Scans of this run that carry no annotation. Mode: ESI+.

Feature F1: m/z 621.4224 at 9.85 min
[74.0969, 999]
[147.1857, 100]
[167.0235, 28]
[183.1622, 577]
[185.1590, 123]
[206.1821, 23]
[216.7478, 44]
[216.7730, 168]
[226.8292, 24]
[284.7598, 27]
[303.3332, 44]
[464.4981, 34]

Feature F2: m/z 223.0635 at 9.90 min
[54.0424, 65]
[56.9654, 275]
[73.0472, 124]
[91.0577, 194]
[100.9913, 96]
[131.0019, 582]
[149.0122, 999]
[167.0226, 405]
[171.0137, 109]
[209.0107, 90]
[223.0653, 111]

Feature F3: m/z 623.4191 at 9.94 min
[74.0970, 999]
[147.1853, 103]
[183.1623, 405]
[185.1591, 311]
[234.9798, 34]

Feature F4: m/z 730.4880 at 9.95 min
[74.0970, 999]
[79.8807, 28]
[147.1859, 141]
[183.1621, 907]
[185.1592, 162]
[292.2289, 43]
[303.3309, 77]
[522.4582, 30]
[545.4880, 30]
[607.1929, 31]
[722.0714, 30]

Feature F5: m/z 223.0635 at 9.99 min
[56.9655, 136]
[73.0473, 82]
[91.0577, 123]
[100.9909, 67]
[105.0339, 158]
[131.0018, 417]
[149.0120, 999]
[167.0227, 291]
[171.0144, 146]
[172.0284, 90]
[197.0665, 126]
[209.0110, 95]
[223.0639, 195]

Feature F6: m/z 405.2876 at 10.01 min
[74.0970, 999]
[175.0146, 173]
[185.1591, 77]
[194.9881, 50]
[220.2104, 54]
[231.0783, 107]

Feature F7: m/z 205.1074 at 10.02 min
[74.0969, 52]
[74.9995, 13]
[108.0040, 14]
[121.1011, 14]
[124.9531, 15]
[137.0087, 82]
[146.9753, 16]
[153.0033, 201]
[155.0191, 229]
[171.0137, 999]
[181.0710, 32]
[194.0292, 34]
[197.0657, 179]

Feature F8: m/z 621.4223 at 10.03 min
[74.0970, 999]
[86.0514, 25]
[98.1097, 23]
[147.1856, 102]
[183.1621, 494]
[185.1594, 150]
[216.7457, 68]
[216.7719, 99]
[303.3170, 51]
[537.6915, 24]

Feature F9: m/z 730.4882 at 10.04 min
[74.0970, 999]
[147.1856, 156]
[150.0238, 33]
[183.1622, 868]
[185.1590, 144]
[185.2112, 30]
[292.2280, 41]
[303.3234, 83]
[311.2574, 35]

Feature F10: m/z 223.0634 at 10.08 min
[54.0360, 67]
[56.9654, 206]
[73.0473, 167]
[91.0578, 147]
[100.9910, 103]
[112.9912, 100]
[131.0017, 453]
[149.0120, 999]
[167.0224, 363]
[171.0142, 97]
[209.0115, 84]
[223.0656, 150]

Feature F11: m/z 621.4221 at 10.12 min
[57.0707, 25]
[74.0970, 999]
[114.1137, 18]
[147.1861, 91]
[183.1622, 491]
[185.1584, 114]
[218.0201, 87]
[303.3292, 25]
[393.3802, 22]

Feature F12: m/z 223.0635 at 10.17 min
[56.9655, 205]
[73.0475, 104]
[91.0576, 137]
[112.9917, 70]
[131.0016, 472]
[144.9772, 69]
[149.0120, 999]
[167.0227, 353]
[183.1659, 65]
[209.0110, 142]
[223.0651, 97]

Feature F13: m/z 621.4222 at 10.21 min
[74.0970, 999]
[147.1857, 94]
[162.8949, 27]
[183.1624, 479]
[185.1594, 128]
[218.0244, 121]
[246.7705, 22]
[257.2209, 24]
[303.3146, 29]

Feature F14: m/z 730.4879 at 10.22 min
[58.0569, 34]
[61.0711, 31]
[74.0970, 983]
[84.0371, 28]
[147.1851, 158]
[183.1622, 999]
[185.1598, 219]
[227.0426, 35]
[292.2272, 52]
[294.2263, 45]
[303.3254, 86]
[403.2896, 45]

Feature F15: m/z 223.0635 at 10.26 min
[56.9654, 216]
[73.0474, 186]
[91.0576, 91]
[98.9763, 69]
[112.9909, 96]
[131.0015, 464]
[149.0122, 999]
[154.1357, 68]
[167.0231, 253]
[172.0286, 76]
[223.0650, 149]

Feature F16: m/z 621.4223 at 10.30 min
[74.0970, 999]
[79.0942, 23]
[125.1576, 25]
[147.1854, 82]
[183.1619, 573]
[185.1595, 103]
[216.7542, 157]
[216.7799, 39]
[303.3084, 42]
[303.3432, 33]

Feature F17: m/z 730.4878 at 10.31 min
[64.0393, 22]
[74.0970, 999]
[147.1852, 132]
[183.1620, 832]
[185.1425, 36]
[185.1589, 169]
[218.0294, 78]
[292.2286, 59]
[294.2232, 30]
[303.3291, 36]
[376.8166, 29]
[616.3909, 24]

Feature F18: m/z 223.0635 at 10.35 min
[56.9654, 155]
[73.0473, 119]
[75.0504, 57]
[91.0578, 168]
[100.9913, 72]
[131.0017, 524]
[149.0121, 999]
[167.0225, 330]
[207.0327, 89]
[209.0119, 130]
[223.0644, 110]

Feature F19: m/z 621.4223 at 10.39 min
[64.0300, 21]
[74.0969, 999]
[140.8166, 22]
[141.9706, 26]
[147.1854, 83]
[183.1622, 402]
[185.1589, 117]
[279.8462, 22]
[495.0721, 22]
[528.3632, 22]
[541.6074, 26]

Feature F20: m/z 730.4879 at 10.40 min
[74.0970, 965]
[79.9936, 30]
[87.0541, 34]
[147.1851, 134]
[175.0172, 35]
[183.1622, 999]
[185.1596, 181]
[303.3330, 91]
[403.2950, 35]
[666.9324, 34]

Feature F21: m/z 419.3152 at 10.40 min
[57.0706, 469]
[71.0862, 999]
[85.1019, 413]
[149.0234, 745]
[207.8402, 67]
[220.9708, 54]
[303.3319, 159]

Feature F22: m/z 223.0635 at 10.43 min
[56.9654, 140]
[73.0472, 135]
[91.0578, 143]
[131.0014, 490]
[149.0119, 999]
[167.0231, 231]
[172.0269, 78]
[198.1060, 67]
[223.0646, 159]

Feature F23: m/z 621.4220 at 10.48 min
[57.0706, 24]
[74.0969, 999]
[147.1850, 104]
[183.1622, 528]
[185.1586, 127]
[289.7151, 25]
[303.3352, 45]

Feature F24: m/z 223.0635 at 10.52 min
[56.9653, 216]
[73.0472, 128]
[91.0575, 93]
[100.9916, 83]
[131.0018, 399]
[149.0121, 999]
[167.0225, 279]
[207.0316, 74]
[209.0115, 101]
[210.8262, 73]
[220.0246, 70]
[223.0660, 140]

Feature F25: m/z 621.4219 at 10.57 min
[57.8890, 26]
[74.0969, 999]
[79.9453, 23]
[147.1853, 95]
[162.8613, 25]
[183.1620, 553]
[185.1597, 127]
[303.3215, 79]
[492.1151, 23]
[560.6715, 30]

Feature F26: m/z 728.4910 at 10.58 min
[61.0301, 47]
[74.0970, 999]
[103.1006, 62]
[147.1849, 131]
[150.8252, 45]
[183.1623, 938]
[292.2241, 68]
[401.2957, 63]
[447.1956, 56]
[457.3752, 50]
[527.6309, 59]

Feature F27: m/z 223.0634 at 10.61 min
[56.9655, 207]
[73.0475, 95]
[91.0576, 176]
[103.9330, 76]
[105.1227, 66]
[131.0010, 352]
[149.0119, 999]
[165.9879, 77]
[167.0225, 249]
[175.2138, 79]
[202.2533, 73]
[207.0323, 84]
[209.0112, 97]

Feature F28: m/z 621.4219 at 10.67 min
[50.0020, 28]
[65.9936, 28]
[74.0970, 999]
[147.1857, 108]
[183.1623, 486]
[185.1434, 29]
[185.1588, 150]
[198.9857, 29]
[218.2216, 33]
[224.2619, 34]

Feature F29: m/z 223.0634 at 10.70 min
[56.9654, 151]
[73.0473, 189]
[74.0095, 75]
[89.8984, 91]
[91.0576, 109]
[91.8618, 83]
[131.0011, 518]
[149.0120, 999]
[167.0221, 330]
[207.0329, 101]
[209.0102, 186]
[223.0642, 118]

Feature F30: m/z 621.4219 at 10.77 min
[74.0970, 999]
[140.9058, 34]
[147.1859, 120]
[183.1624, 651]
[185.1594, 146]
[232.9030, 36]
[303.3329, 97]
[410.6620, 32]
[443.2522, 32]
[552.8223, 35]

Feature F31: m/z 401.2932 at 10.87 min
[68.9990, 25]
[74.0970, 999]
[147.1858, 76]
[161.0034, 25]
[183.1620, 140]
[216.7705, 219]
[303.3341, 55]

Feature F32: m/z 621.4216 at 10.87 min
[74.0969, 999]
[102.9150, 31]
[147.1854, 67]
[183.1624, 515]
[185.1590, 106]
[192.1322, 31]
[303.3055, 43]
[303.3412, 51]
[309.3288, 32]
[316.7907, 33]
[454.9405, 30]

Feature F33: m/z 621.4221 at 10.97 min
[65.9124, 32]
[74.0970, 999]
[89.8942, 23]
[91.9603, 24]
[147.1859, 81]
[168.0081, 30]
[183.1623, 573]
[185.1594, 158]
[193.9697, 29]
[303.3234, 66]
[310.1781, 27]
[542.3578, 29]

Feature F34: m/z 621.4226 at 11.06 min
[74.0970, 999]
[147.1854, 113]
[155.9394, 26]
[183.1621, 505]
[185.1594, 107]
[303.3230, 72]
[350.2030, 27]
[401.7769, 32]
[417.3938, 31]
[534.1255, 30]

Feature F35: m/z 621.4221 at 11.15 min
[74.0969, 999]
[80.8857, 23]
[120.0280, 24]
[147.1856, 87]
[152.0675, 23]
[183.1621, 444]
[185.1583, 126]
[449.7336, 25]

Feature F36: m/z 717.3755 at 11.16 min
[84.0812, 999]
[107.0819, 27]
[218.7631, 28]
[224.2670, 37]
[465.3958, 33]
[485.2302, 56]
[515.2420, 73]
[531.2394, 205]
[559.2332, 116]
[561.6938, 35]
[591.2603, 233]

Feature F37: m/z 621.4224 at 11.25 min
[74.0970, 999]
[140.1378, 40]
[147.1854, 94]
[183.1622, 532]
[185.1594, 105]
[303.3086, 47]
[303.3441, 74]

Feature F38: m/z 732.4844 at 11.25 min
[74.0969, 999]
[147.1858, 95]
[152.0351, 56]
[183.1621, 754]
[185.1591, 328]

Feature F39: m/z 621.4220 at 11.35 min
[74.0969, 999]
[146.1291, 30]
[147.1852, 95]
[183.1624, 467]
[185.1591, 111]
[292.9133, 33]
[303.3350, 54]
[478.5350, 34]

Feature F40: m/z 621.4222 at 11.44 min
[74.0970, 999]
[92.9327, 24]
[104.9389, 26]
[147.1855, 94]
[156.1406, 29]
[183.1622, 592]
[185.1590, 130]
[219.9689, 80]
[327.1118, 27]
[349.9931, 30]

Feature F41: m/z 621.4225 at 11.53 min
[74.0970, 999]
[147.1859, 85]
[183.1623, 599]
[185.1595, 142]
[219.9646, 53]
[219.9880, 69]

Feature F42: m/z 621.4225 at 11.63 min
[74.0970, 999]
[102.9329, 38]
[111.8981, 32]
[139.9847, 31]
[147.1853, 108]
[183.1623, 498]
[185.1589, 97]
[219.9790, 85]
[303.3179, 42]
[512.0800, 41]

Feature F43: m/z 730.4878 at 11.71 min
[74.0969, 999]
[104.1245, 32]
[118.1212, 33]
[147.1855, 129]
[183.1623, 903]
[185.1595, 177]
[219.1756, 120]
[292.2264, 77]
[294.2242, 32]
[303.3249, 38]

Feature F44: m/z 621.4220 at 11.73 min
[51.9793, 34]
[55.0747, 38]
[74.0969, 999]
[147.1856, 102]
[183.1621, 692]
[185.1590, 145]

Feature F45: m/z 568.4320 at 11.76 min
[57.0706, 90]
[58.0739, 33]
[74.0970, 999]
[75.1003, 239]
[132.0549, 110]
[152.9579, 32]

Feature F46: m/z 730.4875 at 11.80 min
[60.0074, 34]
[74.0970, 999]
[110.0870, 39]
[147.1856, 161]
[183.1621, 731]
[185.1589, 189]
[292.2268, 46]
[376.1819, 35]
[460.0579, 40]
[484.3465, 35]

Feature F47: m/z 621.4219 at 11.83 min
[74.0970, 999]
[99.9841, 24]
[147.1858, 105]
[183.1621, 527]
[185.1592, 104]
[271.8997, 27]
[388.9523, 26]

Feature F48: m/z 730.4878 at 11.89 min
[74.0969, 999]
[75.0259, 35]
[85.0898, 41]
[132.9506, 37]
[147.1859, 136]
[168.8668, 37]
[183.1621, 905]
[185.1597, 127]
[220.0392, 66]
[220.0636, 82]
[292.2265, 52]
[403.2914, 47]
[658.5747, 37]

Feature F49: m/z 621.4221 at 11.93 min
[64.0746, 27]
[74.0970, 999]
[107.9965, 30]
[147.1857, 100]
[171.1489, 29]
[183.1622, 469]
[185.1595, 111]
[219.9987, 55]
[313.3744, 27]
[322.0309, 29]
[366.2930, 29]
[373.9745, 28]
[526.5847, 36]
[562.7789, 29]

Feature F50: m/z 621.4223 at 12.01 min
[74.0970, 999]
[127.9526, 31]
[128.8260, 28]
[147.1853, 94]
[183.1621, 563]
[185.1588, 127]
[218.1755, 164]
[288.7953, 31]

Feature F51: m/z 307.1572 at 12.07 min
[73.0378, 43]
[180.9819, 56]
[194.9954, 74]
[196.9757, 73]
[197.0114, 304]
[198.9900, 235]
[199.9023, 43]
[210.9901, 92]
[213.0064, 409]
[214.9858, 609]
[217.0028, 52]
[224.2733, 56]
[225.0423, 156]
[229.0012, 999]
[232.9962, 160]
[239.0584, 91]
[241.0379, 161]
[247.0117, 213]
[255.0533, 98]
[257.0327, 207]
[283.0849, 63]
[307.1586, 88]

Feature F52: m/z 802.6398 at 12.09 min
[57.0706, 105]
[74.0970, 999]
[94.0820, 41]
[112.0878, 39]
[217.8531, 162]
[217.8790, 89]
[228.8159, 51]
[298.3129, 45]
[303.3192, 74]
[328.1611, 49]

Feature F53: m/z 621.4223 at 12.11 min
[74.0969, 999]
[96.0145, 30]
[98.8842, 34]
[147.1859, 138]
[183.1620, 525]
[185.1592, 117]
[219.9622, 35]
[219.9843, 118]
[319.8033, 31]
[343.8933, 30]
[444.2742, 29]
[453.8706, 33]

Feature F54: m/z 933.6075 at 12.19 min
[65.8816, 23]
[125.1074, 523]
[156.9201, 24]
[169.1223, 30]
[220.0202, 44]
[220.0428, 55]
[377.3163, 221]
[387.0340, 34]
[395.3273, 258]
[430.4152, 28]
[435.3540, 31]
[451.3508, 48]
[469.3615, 102]
[695.3658, 35]
[707.5933, 999]
[736.7449, 27]
[933.5972, 183]

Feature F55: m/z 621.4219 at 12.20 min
[74.0969, 999]
[147.1852, 114]
[183.1624, 507]
[185.1589, 143]
[260.7468, 23]
[261.1368, 23]
[356.9129, 26]
[389.7332, 24]
[581.6962, 27]

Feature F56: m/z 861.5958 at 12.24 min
[125.1074, 752]
[303.3227, 135]
[377.3175, 240]
[395.3250, 145]
[435.3575, 96]
[531.3184, 164]
[689.5807, 999]
[707.5915, 494]
[861.5934, 289]

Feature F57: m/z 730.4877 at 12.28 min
[74.0970, 999]
[146.0257, 28]
[147.1855, 136]
[183.1621, 853]
[185.1593, 202]
[216.9890, 169]
[221.9666, 30]
[245.8536, 26]
[268.1307, 34]
[292.2273, 45]
[303.3394, 32]
[401.2924, 32]
[429.2076, 28]
[465.3120, 29]
[527.5074, 28]

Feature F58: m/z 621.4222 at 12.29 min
[74.0970, 999]
[101.0186, 22]
[140.8695, 23]
[147.1855, 94]
[183.1620, 529]
[185.1589, 117]
[302.7089, 21]
[479.8806, 24]

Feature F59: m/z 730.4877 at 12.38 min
[57.0707, 22]
[74.0970, 999]
[79.0935, 26]
[107.9381, 24]
[132.8411, 28]
[145.1295, 22]
[147.1853, 103]
[152.0899, 26]
[183.1622, 726]
[185.1590, 151]
[224.9765, 26]
[292.2290, 33]
[294.2250, 39]
[575.3815, 28]

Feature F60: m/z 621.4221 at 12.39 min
[74.0970, 999]
[87.8758, 28]
[91.1195, 25]
[147.1857, 100]
[183.1622, 617]
[185.1584, 139]
[217.1433, 51]
[217.1687, 140]
[303.3359, 40]
[441.8335, 27]
[476.6809, 27]

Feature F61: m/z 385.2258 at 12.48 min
[56.9655, 81]
[56.9764, 27]
[88.0056, 28]
[100.9915, 31]
[131.0015, 86]
[149.0117, 159]
[293.1788, 302]
[303.3228, 36]
[311.1890, 999]
[329.1998, 70]
[334.2052, 87]

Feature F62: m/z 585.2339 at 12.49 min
[89.0595, 90]
[119.8661, 57]
[220.8003, 118]
[220.8229, 132]
[325.0675, 62]
[369.2067, 111]
[410.2122, 136]
[425.1897, 117]
[425.2409, 127]
[435.2201, 171]
[442.2356, 80]
[453.2310, 517]
[463.2051, 84]
[469.7887, 69]
[470.2294, 110]
[481.2228, 599]
[498.2263, 999]
[525.2115, 367]
[585.2349, 485]

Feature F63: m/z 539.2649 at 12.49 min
[68.9818, 38]
[148.0076, 44]
[223.9025, 47]
[224.2866, 90]
[437.1976, 108]
[451.2109, 134]
[539.2630, 999]

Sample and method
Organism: Synechococcus elongatus
Instrument: Q Exactive HF
Preparation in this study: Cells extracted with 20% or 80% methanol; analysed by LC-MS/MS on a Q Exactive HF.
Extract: 80% methanol
Genotype: wild type
Strain: PCC 7942
Dataset: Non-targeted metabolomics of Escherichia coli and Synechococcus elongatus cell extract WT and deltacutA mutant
